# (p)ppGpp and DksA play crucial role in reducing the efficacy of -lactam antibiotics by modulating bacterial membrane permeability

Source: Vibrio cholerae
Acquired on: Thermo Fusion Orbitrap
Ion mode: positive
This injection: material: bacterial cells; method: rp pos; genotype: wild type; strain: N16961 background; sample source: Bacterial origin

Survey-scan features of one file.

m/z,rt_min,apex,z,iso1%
171.0334,13.15,4.9e3,-,-
278.2327,13.17,5.4e3,-,-
131.1067,13.20,4.5e3,-,-
165.0910,13.23,2.3e4,-,-
191.1794,13.23,6.4e3,-,-
174.0761,13.23,5.9e3,-,-
231.1591,13.23,5.8e3,-,-
251.2006,13.23,5.6e3,-,-
306.2429,13.23,4.9e3,-,-
130.1308,13.23,4.8e3,-,-
334.1438,13.26,4.9e3,-,-
128.1152,13.30,6.5e3,-,-
223.0965,13.39,6.7e3,-,-
521.1362,13.39,6.5e3,-,-
239.2369,13.39,6.4e3,-,-
199.0948,13.39,5.5e3,-,-
145.0972,13.39,5.4e3,-,-
225.1486,13.39,5.2e3,-,-
279.2723,13.39,4.9e3,-,-
103.0390,13.39,4.8e3,-,-
141.0911,13.42,2.0e4,-,-
239.1489,13.42,5.8e3,-,-
112.0758,13.44,5.6e3,-,-
464.1307,13.44,5.2e3,-,-
158.0029,13.44,5.2e3,-,-
113.0190,13.44,5.1e3,-,-
133.9617,13.47,5.1e3,-,-
151.0452,13.50,5.1e3,-,-
239.0762,13.50,5.0e3,-,-
137.0595,13.53,8.4e3,-,-
257.2112,13.53,7.3e3,-,-
251.2370,13.53,6.0e3,-,-
267.1956,13.53,6.0e3,-,-
183.1015,13.56,1.1e4,-,-
173.0807,13.56,8.1e3,-,-
449.1218,13.56,7.8e3,-,-
208.1777,13.56,6.0e3,-,-
163.0754,13.56,5.3e3,-,-
129.0546,13.59,1.1e4,-,-
167.9716,13.59,6.8e3,-,-
161.1172,13.59,5.4e3,-,-
393.2978,13.62,6.2e3,-,-
428.3817,13.62,5.5e3,-,-
226.0975,13.62,4.8e3,-,-
74.0683,13.62,4.6e3,-,-
141.0911,13.65,2.1e4,-,-
245.9490,13.65,5.7e3,-,-
251.2007,13.71,6.4e3,-,-
111.0554,13.71,6.2e3,-,-
201.1121,13.71,6.0e3,-,-
430.0889,13.71,5.7e3,-,-
235.1904,13.77,6.6e3,-,-
394.3471,13.77,5.2e3,-,-
236.2091,13.80,6.7e3,-,-
270.2510,13.80,6.2e3,-,-
136.1202,13.80,5.1e3,-,-
165.0244,13.80,4.8e3,-,-
